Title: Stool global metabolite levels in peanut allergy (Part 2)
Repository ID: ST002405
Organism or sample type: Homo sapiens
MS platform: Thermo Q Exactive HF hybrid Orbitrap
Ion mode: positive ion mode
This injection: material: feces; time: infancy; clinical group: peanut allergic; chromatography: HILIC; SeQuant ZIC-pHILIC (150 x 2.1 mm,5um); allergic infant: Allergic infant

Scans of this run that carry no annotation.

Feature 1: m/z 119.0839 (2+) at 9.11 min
(55.055,6); (56.058,15); (72.082,27); (73.085,100)

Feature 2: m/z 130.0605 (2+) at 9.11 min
(56.050,3); (84.081,100)

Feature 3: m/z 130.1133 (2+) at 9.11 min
(56.050,4); (84.082,100)

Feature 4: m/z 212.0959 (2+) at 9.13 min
(58.066,5); (59.050,1); (72.082,4); (88.076,1); (90.092,3); (123.011,3); (168.069,1); (212.095,100)

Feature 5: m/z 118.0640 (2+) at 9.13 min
(55.055,18); (72.082,100)

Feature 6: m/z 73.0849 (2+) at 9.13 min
(54.043,4); (55.055,8); (56.058,100); (57.054,3); (57.058,6); (58.062,20); (73.085,71)

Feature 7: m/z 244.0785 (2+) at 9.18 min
(56.050,1); (70.066,6); (73.863,1); (77.079,1); (77.103,1); (77.129,1); (77.934,1); (80.568,1); (83.061,6); (84.045,9); (86.352,1); (88.266,1); (95.061,4); (101.995,1); (107.867,1); (112.088,1); (116.071,7); (154.098,1); (181.097,1); (181.893,1); (184.003,1); (190.098,3); (208.109,6); (209.093,2); (226.069,11); (226.119,23); (227.103,22); (244.079,100)

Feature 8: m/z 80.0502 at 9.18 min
(53.040,2); (80.050,100)

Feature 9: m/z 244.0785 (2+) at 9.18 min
(56.050,2); (65.306,1); (70.066,7); (70.560,1); (81.034,1); (83.061,7); (83.814,1); (84.045,10); (87.755,1); (91.679,1); (95.061,4); (112.087,1); (116.071,8); (124.037,1); (131.023,1); (143.032,1); (154.098,1); (178.056,1); (181.098,1); (190.098,4); (208.109,5); (209.093,2); (216.608,1); (226.069,10); (226.119,25); (227.103,24); (244.080,100); (252.651,1)

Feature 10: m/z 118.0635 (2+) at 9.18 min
(55.055,13); (72.082,100)

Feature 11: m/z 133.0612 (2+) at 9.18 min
(72.045,15); (73.041,32); (74.088,10); (77.279,8); (77.302,9); (77.344,10); (77.368,9); (77.415,10); (77.445,9); (80.820,9); (84.480,9); (84.535,9); (84.557,9); (85.085,13); (86.358,8); (87.101,32); (88.482,8); (88.513,9); (88.536,10); (90.056,97); (96.220,7); (97.406,8); (102.395,7); (107.874,9); (115.051,100); (121.781,9); (130.547,9); (152.270,9)

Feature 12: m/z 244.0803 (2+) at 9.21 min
(56.050,2); (70.066,12); (77.204,1); (80.670,1); (80.676,1); (80.689,1); (83.061,12); (84.045,12); (84.376,1); (84.382,1); (84.402,1); (88.370,1); (95.061,5); (96.223,1); (112.088,1); (116.071,12); (121.780,1); (138.562,1); (154.098,2); (181.098,1); (181.766,1); (190.098,3); (208.108,7); (209.092,2); (226.069,8); (226.119,37); (227.103,37); (244.079,100)

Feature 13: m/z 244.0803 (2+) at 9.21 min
(56.051,1); (58.930,1); (70.066,11); (70.689,1); (76.787,1); (76.846,1); (80.182,1); (80.273,1); (83.061,12); (83.965,1); (84.001,1); (84.045,14); (86.353,1); (95.061,6); (101.407,1); (106.981,1); (112.088,1); (116.071,13); (154.098,1); (181.096,3); (190.098,5); (208.109,7); (209.093,4); (217.110,1); (226.068,10); (226.119,40); (227.103,36); (244.079,100)

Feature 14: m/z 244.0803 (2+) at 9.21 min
(56.050,2); (68.050,1); (70.066,13); (76.742,1); (77.942,1); (80.193,1); (83.061,12); (83.661,1); (84.045,18); (86.364,1); (95.061,7); (96.361,1); (107.881,1); (112.087,2); (116.071,15); (124.037,1); (154.098,1); (181.098,3); (184.477,1); (190.098,4); (208.108,9); (209.092,5); (216.487,1); (226.069,8); (226.119,43); (227.103,40); (244.079,100); (257.663,1)

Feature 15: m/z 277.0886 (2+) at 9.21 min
(277.090,100)

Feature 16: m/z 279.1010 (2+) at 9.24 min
(56.050,20); (61.012,17); (84.045,35); (87.027,3); (102.056,3); (104.053,33); (130.050,11); (133.032,28); (150.059,100); (168.066,3); (216.069,8); (262.075,9); (279.101,44)

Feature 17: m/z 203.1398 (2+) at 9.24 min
(58.066,5); (72.045,4); (98.061,4); (100.076,100); (125.108,5); (126.092,11); (143.118,4); (185.128,7); (186.113,4); (203.139,78)

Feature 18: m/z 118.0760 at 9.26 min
(55.055,16); (70.066,3); (72.082,100)

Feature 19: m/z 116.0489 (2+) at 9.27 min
(70.066,100)

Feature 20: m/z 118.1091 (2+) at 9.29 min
(55.055,16); (70.066,5); (72.082,100)

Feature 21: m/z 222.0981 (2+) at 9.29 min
(56.051,2); (60.045,8); (69.034,6); (80.050,5); (81.034,5); (84.045,22); (96.045,23); (97.029,7); (98.061,10); (109.029,2); (126.055,56); (138.055,100); (144.066,35); (162.022,10); (168.066,31); (186.076,42); (204.087,37)

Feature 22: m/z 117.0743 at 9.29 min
(70.066,29); (71.069,100); (117.075,37)

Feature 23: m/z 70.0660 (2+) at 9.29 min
(68.050,2); (70.066,100)

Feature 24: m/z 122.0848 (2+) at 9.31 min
(75.076,100); (122.085,33)

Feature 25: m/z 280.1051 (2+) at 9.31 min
(56.050,29); (57.054,10); (61.012,26); (62.015,5); (84.045,53); (85.048,26); (87.027,3); (88.030,3); (102.055,4); (104.053,40); (105.057,22); (130.050,11); (131.054,11); (133.032,32); (134.036,25); (150.058,100); (151.062,92); (169.069,3); (216.069,2); (217.072,14); (262.094,2); (263.078,18); (280.104,76); (300.357,4)

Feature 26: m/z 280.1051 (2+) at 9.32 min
(56.050,29); (57.054,10); (61.012,25); (62.015,5); (74.025,2); (84.045,46); (85.048,25); (87.027,4); (102.056,4); (104.053,39); (105.057,21); (130.050,11); (131.054,8); (133.032,34); (134.035,27); (150.059,100); (151.062,91); (169.069,5); (171.067,2); (216.069,3); (217.072,14); (262.094,2); (263.078,18); (280.104,76); (300.354,4)

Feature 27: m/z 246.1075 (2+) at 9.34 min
(73.029,10); (114.067,100); (246.109,57)

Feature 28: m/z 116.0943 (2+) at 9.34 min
(70.066,100)

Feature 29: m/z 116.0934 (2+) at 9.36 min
(70.066,100)

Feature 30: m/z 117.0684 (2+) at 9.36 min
(70.066,27); (71.069,100)

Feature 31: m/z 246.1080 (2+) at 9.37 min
(73.029,9); (114.067,100); (246.109,59)

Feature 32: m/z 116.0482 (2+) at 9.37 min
(70.066,100)

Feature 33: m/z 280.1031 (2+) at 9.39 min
(56.050,23); (57.054,10); (61.012,27); (62.011,3); (62.015,5); (84.045,49); (85.048,24); (87.027,5); (102.056,4); (104.053,38); (105.057,21); (130.050,11); (131.054,9); (133.032,31); (134.035,30); (150.058,100); (151.062,88); (169.069,4); (216.069,3); (217.072,16); (263.078,18); (280.104,82); (300.327,7)

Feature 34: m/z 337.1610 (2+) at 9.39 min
(70.066,44); (116.071,100); (186.076,2); (204.087,5); (222.097,5); (300.353,2)

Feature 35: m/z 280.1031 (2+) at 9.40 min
(56.050,27); (57.054,10); (61.012,27); (62.015,5); (84.045,49); (85.048,27); (87.027,5); (102.055,3); (104.053,39); (105.057,24); (130.050,11); (131.054,8); (133.032,32); (134.035,23); (150.058,100); (151.062,91); (169.069,4); (217.073,16); (263.078,18); (280.104,79); (300.352,7)

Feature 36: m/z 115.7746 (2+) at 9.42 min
(70.066,100)

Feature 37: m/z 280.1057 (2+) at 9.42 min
(56.050,26); (57.054,11); (61.012,23); (62.015,5); (84.045,46); (85.048,23); (87.027,3); (102.056,4); (104.053,42); (105.057,21); (130.050,10); (131.054,9); (133.032,27); (134.036,29); (150.058,100); (151.062,89); (169.069,5); (217.072,14); (263.078,18); (280.104,80); (300.352,8)

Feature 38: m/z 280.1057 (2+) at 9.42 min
(56.050,26); (57.054,9); (61.011,25); (62.011,2); (62.015,6); (64.416,2); (84.045,47); (85.048,25); (87.027,2); (104.053,40); (105.057,19); (107.878,2); (130.050,12); (131.054,6); (133.032,30); (134.035,24); (150.058,100); (151.062,87); (217.072,13); (263.077,17); (280.104,77); (300.326,6); (300.367,2)

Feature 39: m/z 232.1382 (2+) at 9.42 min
(70.066,51); (71.069,33); (77.352,2); (116.071,100); (117.074,89); (168.066,2)

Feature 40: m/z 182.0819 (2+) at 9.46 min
(91.055,42); (95.050,15); (107.050,4); (119.050,21); (123.044,25); (136.076,100); (147.044,14); (165.055,68); (182.081,10)

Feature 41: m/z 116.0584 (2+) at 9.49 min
(70.066,100)

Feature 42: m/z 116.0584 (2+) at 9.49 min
(70.066,100)

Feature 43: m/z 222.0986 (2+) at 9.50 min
(56.050,4); (60.045,9); (69.034,4); (77.404,3); (77.516,3); (77.522,3); (77.544,3); (80.050,4); (80.957,4); (84.045,25); (84.721,3); (84.755,3); (88.743,4); (96.045,27); (98.061,5); (107.874,5); (109.028,5); (126.055,62); (130.701,4); (138.055,100); (138.555,4); (144.066,50); (152.446,4); (162.022,6); (168.066,43); (186.076,62); (204.087,63); (216.054,3)

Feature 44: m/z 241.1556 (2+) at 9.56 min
(58.066,15); (70.066,3); (84.082,6); (98.097,1); (196.097,1); (241.155,100)

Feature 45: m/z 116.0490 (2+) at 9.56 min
(70.066,100)

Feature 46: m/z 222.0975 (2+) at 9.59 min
(60.045,6); (68.050,2); (69.034,7); (81.034,6); (84.045,21); (96.045,24); (97.029,7); (98.060,10); (107.871,2); (109.029,3); (126.055,56); (138.055,100); (140.071,3); (144.066,37); (158.081,3); (168.066,37); (176.091,2); (186.076,64); (204.087,53)

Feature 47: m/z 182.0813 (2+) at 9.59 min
(65.039,2); (91.055,51); (95.050,21); (107.050,5); (119.049,25); (123.044,31); (136.076,100); (147.044,15); (165.055,73); (182.081,13)

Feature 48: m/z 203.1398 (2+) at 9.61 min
(58.066,2); (70.066,2); (72.045,6); (100.076,100); (125.108,4); (126.092,12); (143.118,2); (185.129,9); (186.113,5); (203.139,81)

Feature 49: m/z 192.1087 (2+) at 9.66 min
(98.078,41); (101.070,17); (127.076,20); (130.068,24); (145.100,100); (156.075,16); (174.085,75); (192.109,16)

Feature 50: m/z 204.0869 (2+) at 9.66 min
(56.050,3); (60.045,5); (68.050,4); (69.034,4); (70.066,3); (80.050,3); (81.034,5); (84.045,19); (96.045,24); (97.029,6); (98.061,11); (109.029,4); (112.076,9); (126.055,43); (127.039,3); (138.055,100); (140.071,28); (144.066,38); (158.081,10); (168.066,24); (186.076,33); (204.087,15)

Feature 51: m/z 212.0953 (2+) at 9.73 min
(58.066,5); (59.050,1); (72.082,4); (88.076,1); (90.092,3); (123.011,3); (168.069,1); (212.095,100)
